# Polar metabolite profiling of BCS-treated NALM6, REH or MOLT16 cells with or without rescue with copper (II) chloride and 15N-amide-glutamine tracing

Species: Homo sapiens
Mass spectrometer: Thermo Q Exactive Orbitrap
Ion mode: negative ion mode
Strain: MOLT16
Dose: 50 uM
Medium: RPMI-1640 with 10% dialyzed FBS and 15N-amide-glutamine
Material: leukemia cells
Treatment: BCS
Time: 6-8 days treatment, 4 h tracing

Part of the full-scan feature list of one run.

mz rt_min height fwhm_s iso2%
557.113 10.35 2.0e5 17 -
255.063 10.35 1.9e5 10 -
228.052 10.35 1.6e5 4 -
504.036 10.35 1.5e5 4 -
537.087 10.35 1.5e5 13 -
465.089 10.37 2.6e5 18 -
131.025 10.38 1.0e6 20 -
151.053 10.38 3.6e5 18 -
89.013 10.38 3.1e5 19 -
294.994 10.38 2.6e5 29 -
559.099 10.38 2.3e5 6 -
327.048 10.38 2.2e5 12 -
307.012 10.38 2.0e5 3 -
576.107 10.38 1.9e5 8 -
406.044 10.38 1.9e5 50 -
114.021 10.38 1.8e5 6 -
424.055 10.38 1.7e5 12 -
235.028 10.38 1.7e5 4 -
295.031 10.38 1.6e5 13 -
519.076 10.38 1.6e5 12 -
199.171 10.38 1.5e5 10 -
289.068 10.40 2.9e5 13 -
110.026 10.40 3.8e5 56 -
129.032 10.40 2.5e5 12 -
558.096 10.40 2.3e5 13 -
459.010 10.40 1.9e5 5 -
263.089 10.40 1.8e5 8 -
277.936 10.40 1.7e5 5 -
615.016 10.40 1.7e5 9 -
387.057 10.40 1.4e5 12 -
380.052 10.42 1.6e5 4 -
418.057 10.43 3.1e5 12 -
428.950 10.43 2.8e5 25 -
396.971 10.43 2.6e5 14 -
162.042 10.43 2.3e5 22 -
504.010 10.43 2.0e5 8 -
234.063 10.43 2.0e5 29 -
251.042 10.43 1.9e5 12 -
193.063 10.43 1.6e5 15 -
573.107 10.43 1.5e5 16 -
184.026 10.45 1.1e6 15 -
78.959 10.45 3.0e5 35 -
119.000 10.45 3.0e5 7 -
439.036 10.45 2.7e5 15 -
528.086 10.45 2.5e5 13 -
518.976 10.45 2.3e5 12 -
455.086 10.45 2.0e5 13 -
536.987 10.45 1.9e5 9 -
244.971 10.45 1.7e5 14 -
115.078 10.45 1.6e5 41 -
440.999 10.47 7.7e5 12 -
421.025 10.47 6.8e5 16 -
422.990 10.47 2.8e5 12 -
233.012 10.48 4.7e5 13 -
175.017 10.48 2.2e5 7 -
368.009 10.48 2.0e5 15 -
520.005 10.48 1.8e5 12 -
118.053 10.48 1.7e5 25 -
152.037 10.48 1.7e5 16 -
122.026 10.48 1.5e5 35 -
204.052 10.48 1.5e5 6 -
189.022 10.50 5.8e5 15 -
427.959 10.50 5.3e5 28 -
140.037 10.50 4.4e5 21 -
166.016 10.50 3.7e5 19 -
188.026 10.50 1.8e5 9 -
325.078 10.50 1.8e5 8 -
437.020 10.52 2.1e6 12 -
228.997 10.52 1.5e6 16 -
382.064 10.52 3.8e5 3 -
438.983 10.52 3.3e5 11 -
338.074 10.52 3.1e5 3 -
452.994 10.52 2.3e5 11 -
367.071 10.52 2.2e5 29 -
261.110 10.52 2.2e5 7 -
602.989 10.52 2.0e5 12 -
201.983 10.52 1.8e5 30 -
378.037 10.52 1.8e5 10 -
383.066 10.52 1.7e5 6 -
146.061 10.52 1.5e5 21 -
599.056 10.52 1.5e5 4 -
174.965 10.52 1.5e5 12 -
201.053 10.52 1.4e5 7 -
229.013 10.54 3.5e5 16 -
227.962 10.55 5.7e5 23 -
574.091 10.55 4.3e5 14 -
170.047 10.55 4.3e5 18 -
72.993 10.55 4.2e5 15 -
200.999 10.55 3.6e5 562 -
112.990 10.55 3.5e5 6 -
438.023 10.55 3.2e5 11 -
456.994 10.55 2.8e5 11 -
417.042 10.55 2.2e5 10 -
202.037 10.55 1.9e5 15 -
205.000 10.55 1.7e5 27 -
202.009 10.55 1.5e5 13 -
459.001 10.57 3.8e5 14 -
310.989 10.57 2.5e5 17 -
163.020 10.57 2.4e5 13 -
596.073 10.57 2.3e5 15 -
294.084 10.60 1.4e6 32 -
366.068 10.60 1.3e6 35 -
100.041 10.60 5.0e5 134 -
453.994 10.60 3.9e5 12 -
467.046 10.60 2.4e5 10 -
409.033 10.60 2.0e5 7 -
93.035 10.60 1.6e5 38 -
88.988 10.62 9.0e5 25 -
183.972 10.62 4.5e5 28 -
351.094 10.62 2.9e5 46 -
266.999 10.62 1.5e5 17 -
199.992 10.62 1.5e5 37 -
260.042 10.62 1.4e5 19 -
259.023 10.65 9.6e5 13 -
333.060 10.65 6.3e5 12 -
190.073 10.65 3.2e5 25 -
154.982 10.65 2.9e5 16 -
200.975 10.65 2.4e5 10 -
232.047 10.65 2.2e5 18 -
242.032 10.65 1.9e5 12 -
175.034 10.65 1.7e5 9 -
302.052 10.67 2.2e6 23 -
201.005 10.67 1.4e6 18 -
323.063 10.67 6.5e5 16 -
172.027 10.67 3.6e5 32 -
155.001 10.67 3.0e5 6 -
86.025 10.67 2.9e5 66 -
175.018 10.67 1.7e5 12 -
307.068 10.67 1.5e5 12 -
244.047 10.67 1.5e5 18 -
219.176 10.70 3.2e5 87 -
292.068 10.70 2.1e5 32 -
112.990 10.72 4.1e5 32 -
157.125 10.72 4.0e5 522 -
115.042 10.75 1.9e5 50 -
407.009 10.75 1.9e5 18 -
407.084 10.75 1.9e5 22 -
200.058 10.75 1.6e5 21 -
185.988 10.75 1.6e5 30 -
171.141 10.75 1.6e5 34 -
410.988 10.75 1.6e5 10 -
480.983 10.75 1.5e5 27 -
213.079 10.75 1.4e5 34 -
369.032 10.77 5.0e5 15 -
387.043 10.77 2.7e5 12 -
321.028 10.77 1.7e5 21 -
127.005 10.77 1.1e6 6 -
88.988 10.77 1.0e6 9 -
349.023 10.77 9.6e5 15 -
394.032 10.77 9.5e5 12 -
376.022 10.77 9.5e5 12 -
333.028 10.77 4.8e5 9 -
348.027 10.77 2.7e5 12 -
385.027 10.77 2.5e5 12 -
141.021 10.77 2.1e5 41 -
579.964 10.77 2.1e5 23 -
201.039 10.77 2.0e5 12 -
335.976 10.77 1.6e5 22 -
280.978 10.77 1.5e5 12 -
445.054 10.79 1.1e6 12 -
161.047 10.80 1.1e6 15 -
319.012 10.80 9.1e5 10 -
362.006 10.80 8.8e5 10 -
365.054 10.80 5.0e5 9 -
446.051 10.80 3.4e5 12 -
453.090 10.80 3.0e5 21 -
125.026 10.80 2.4e5 13 -
318.016 10.80 2.4e5 9 -
355.016 10.80 2.0e5 9 -
203.002 10.80 1.9e5 15 -
183.042 10.80 1.8e5 21 -
523.071 10.80 1.6e5 11 -
243.063 10.82 1.3e6 13 -
106.024 10.82 5.3e5 16 -
242.055 10.82 4.5e5 13 -
359.007 10.82 2.6e5 10 -
121.042 10.82 1.9e5 34 -
367.041 10.82 1.9e5 13 -
182.035 10.82 1.5e5 9 -
264.073 10.82 1.5e5 29 -
139.053 10.82 1.4e5 16 -
361.023 10.84 1.2e6 12 -
360.027 10.84 2.8e5 12 -
96.970 10.85 1.3e6 28 -
198.987 10.85 3.2e5 18 -
96.978 10.85 3.0e5 517 -
236.042 10.85 2.6e5 12 -
350.074 10.85 2.6e5 18 -
283.058 10.85 2.6e5 10 -
193.037 10.85 1.8e5 15 -
295.055 10.85 1.6e5 12 -
168.992 10.85 1.4e5 10 -
289.034 10.87 8.9e5 16 -
578.961 10.87 7.2e5 25 -
356.063 10.87 2.3e5 12 -
337.042 10.87 1.8e5 19 -
365.037 10.87 1.4e6 12 -
127.005 10.87 1.1e6 10 -
192.053 10.87 9.5e5 12 -
213.053 10.87 3.1e5 12 -
116.985 10.87 2.1e5 34 -
134.047 10.87 1.9e5 7 -
392.029 10.87 1.8e5 12 -
81.046 10.87 1.7e5 38 -
153.032 10.87 1.6e5 28 -
465.089 10.89 7.2e5 13 -
351.021 10.89 1.7e5 9 -
379.966 10.89 1.5e5 22 -
257.042 10.90 2.7e5 12 -
206.032 10.90 2.5e5 27 -
381.032 10.90 2.2e5 12 -
290.100 10.90 1.9e5 24 -
322.079 10.90 1.8e5 22 -
266.089 10.91 7.0e5 13 -
263.053 10.91 1.7e5 15 -
174.014 10.92 2.9e5 21 -
218.032 10.92 2.6e5 10 -
172.959 10.92 1.9e5 37 -
338.074 10.94 8.1e5 13 -
88.988 10.94 1.4e6 9 -
170.995 10.94 7.8e5 12 -
118.016 10.94 3.5e5 19 -
155.002 10.94 3.2e5 16 -
149.011 10.94 1.6e5 7 -
306.084 10.94 1.5e5 17 -
392.017 10.96 1.6e6 20 -
452.051 10.96 1.8e5 5 -
389.018 10.97 5.9e5 9 -
310.989 10.97 3.8e5 43 -
535.038 10.97 2.8e5 12 -
78.959 10.97 2.6e5 6 -
553.081 10.97 2.6e5 20 -
109.042 10.97 2.5e5 33 -
537.056 10.97 2.1e5 7 -
237.026 10.97 2.1e5 18 -
146.011 10.97 1.9e5 10 -
248.078 10.97 1.7e5 9 -
424.055 10.97 1.5e5 33 -
426.982 10.97 1.4e5 12 -
99.009 10.99 9.9e5 12 -
361.042 10.99 1.5e5 13 -
208.047 11.02 4.0e5 15 -
207.004 11.02 3.8e5 12 -
574.091 11.02 2.6e5 14 -
135.046 11.02 2.4e5 16 -
166.056 11.02 2.1e5 43 -
114.021 11.02 1.8e5 37 -
581.094 11.02 1.7e5 10 -
795.053 11.02 1.6e5 6 -
117.021 11.04 1.6e6 4 -
87.009 11.04 1.5e6 10 -
319.044 11.04 1.4e6 15 -
127.005 11.04 1.1e6 18 -
378.037 11.04 3.5e5 28 -
573.107 11.04 3.2e5 13 -
273.026 11.04 2.7e5 18 -
757.964 11.04 2.6e5 15 -
393.906 11.04 2.1e5 12 -
394.902 11.04 1.8e5 7 -
311.063 11.04 1.4e5 25 -
497.057 11.04 1.4e5 13 -
452.994 11.06 3.1e5 19 -
135.027 11.07 1.9e6 13 -
135.073 11.07 1.6e6 10 -
351.038 11.07 1.5e6 43 -
264.474 11.07 1.5e6 13 -
207.095 11.07 2.9e5 9 -
530.957 11.07 2.7e5 13 -
424.056 11.07 2.7e5 9 -
185.113 11.07 2.6e5 539 -
422.785 11.07 2.4e5 10 -
582.077 11.07 2.0e5 19 -
423.070 11.07 2.0e5 23 -
421.999 11.07 1.9e5 18 -
587.980 11.07 1.8e5 16 -
261.026 11.07 1.6e5 6 -
439.986 11.07 1.5e5 6 -
282.522 11.07 1.5e5 10 -
81.778 11.07 1.5e5 9 -
332.063 11.09 8.5e5 16 -
534.971 11.09 7.2e5 13 -
423.047 11.09 5.5e5 13 -
289.116 11.09 2.6e5 11 -
278.057 11.09 2.4e5 15 -
279.053 11.09 1.0e6 28 -
392.904 11.09 1.0e6 12 -
367.487 11.09 9.7e5 9 -
103.004 11.09 7.0e5 19 -
89.006 11.09 3.7e5 12 -
423.062 11.09 3.4e5 16 -
380.037 11.09 1.8e5 20 -
602.988 11.09 1.6e5 31 -
117.021 11.12 1.7e6 6 -
72.993 11.12 1.3e6 13 -
282.021 11.12 1.0e6 10 -
157.013 11.12 8.9e5 43 -
438.983 11.12 6.5e5 12 -
647.005 11.12 6.0e5 7 -
78.959 11.12 6.0e5 15 -
545.970 11.12 5.2e5 15 -
71.014 11.12 4.2e5 10 -
350.042 11.12 4.2e5 41 -
165.021 11.12 4.1e5 83 -
527.067 11.12 4.1e5 9 -
105.759 11.12 3.1e5 23 -
264.975 11.12 2.9e5 8 -
428.016 11.12 2.6e5 8 -
516.975 11.12 2.4e5 11 -
228.985 11.12 2.1e5 12 -
98.967 11.12 2.0e5 40 -
260.861 11.12 1.6e5 15 -
101.005 11.12 1.5e5 12 -
713.504 11.12 1.4e5 16 -
134.049 11.14 1.2e6 18 -
307.048 11.14 1.1e6 18 -
379.033 11.14 1.1e6 33 -
423.254 11.14 4.2e5 18 -
507.996 11.14 2.9e5 11 -
86.001 11.14 2.4e5 12 -
281.464 11.14 2.1e5 4 -
281.052 11.14 2.0e5 12 -
291.084 11.16 1.2e6 29 -
306.052 11.16 2.9e5 9 -
307.068 11.16 2.1e5 9 -
158.926 11.16 2.1e5 16 -
116.037 11.16 2.1e5 93 -
422.800 11.18 2.2e5 15 -
402.996 11.19 6.8e5 12 -
571.092 11.19 4.6e5 22 -
135.041 11.19 4.3e5 10 -
135.016 11.19 2.7e5 16 -
266.052 11.19 2.2e5 12 -
135.047 11.19 2.0e5 15 -
424.056 11.19 1.9e5 13 -
236.999 11.19 1.7e5 4 -
122.027 11.19 1.6e5 16 -
331.495 11.19 1.6e5 13 -
230.001 11.19 1.5e5 4 -
303.036 11.21 5.2e5 15 -
261.073 11.21 2.7e5 18 -
176.021 11.21 2.2e5 15 -
207.095 11.21 2.1e5 9 -
292.088 11.21 1.9e5 19 -
290.008 11.21 1.5e5 3 -
99.009 11.24 7.3e5 12 -
593.074 11.24 2.6e5 16 -
362.052 11.24 2.1e5 12 -
104.036 11.24 2.1e5 9 -
272.001 11.24 1.5e5 13 -
96.970 11.26 1.0e6 46 -
460.005 11.26 1.6e5 4 -
368.009 11.26 1.6e5 13 -
351.027 11.26 1.4e5 7 -
199.992 11.29 1.9e5 22 -
363.038 11.31 4.5e5 20 -
333.058 11.31 1.9e5 15 -
335.074 11.31 1.2e6 14 -
380.065 11.31 3.6e5 17 -
267.036 11.31 1.5e5 16 -
543.097 11.33 1.6e5 11 -
176.034 11.34 2.0e6 12 -
228.997 11.34 1.1e6 46 -
417.061 11.34 3.1e5 10 -
103.004 11.34 2.7e5 72 -
158.011 11.34 2.6e5 34 -
88.041 11.34 2.6e5 15 -
309.047 11.34 2.4e5 15 -
114.021 11.34 2.3e5 22 -
352.042 11.34 2.0e5 31 -
177.005 11.34 1.9e5 18 -
168.985 11.34 1.5e5 28 -
357.971 11.36 2.1e5 16 -
478.085 11.36 1.8e5 14 -
157.027 11.36 1.7e5 10 -
580.027 11.36 1.5e5 12 -
201.053 11.38 2.0e6 12 -
117.021 11.38 9.3e5 36 -
317.016 11.38 2.8e5 13 -
245.042 11.38 2.8e5 10 -
166.056 11.38 2.6e5 43 -
667.025 11.38 2.4e5 24 -
135.058 11.38 1.7e5 9 -
119.000 11.41 6.8e5 4 -
372.004 11.41 2.2e5 12 -
262.953 11.41 1.8e5 10 -
438.995 11.41 1.5e5 22 -
341.073 11.43 7.5e5 13 -
143.000 11.43 2.9e5 31 -
71.014 11.43 2.6e5 85 -
261.949 11.46 1.5e6 18 -
239.005 11.46 2.6e5 24 -
362.997 11.46 1.5e5 9 -
263.945 11.46 1.4e5 12 -
156.014 11.48 2.7e5 524 -
451.074 11.48 2.3e5 13 -
285.073 11.48 1.7e5 13 -
153.032 11.48 1.6e5 100 -
303.084 11.50 4.2e5 13 -
206.032 11.51 1.2e6 18 -
135.026 11.51 6.5e5 10 -
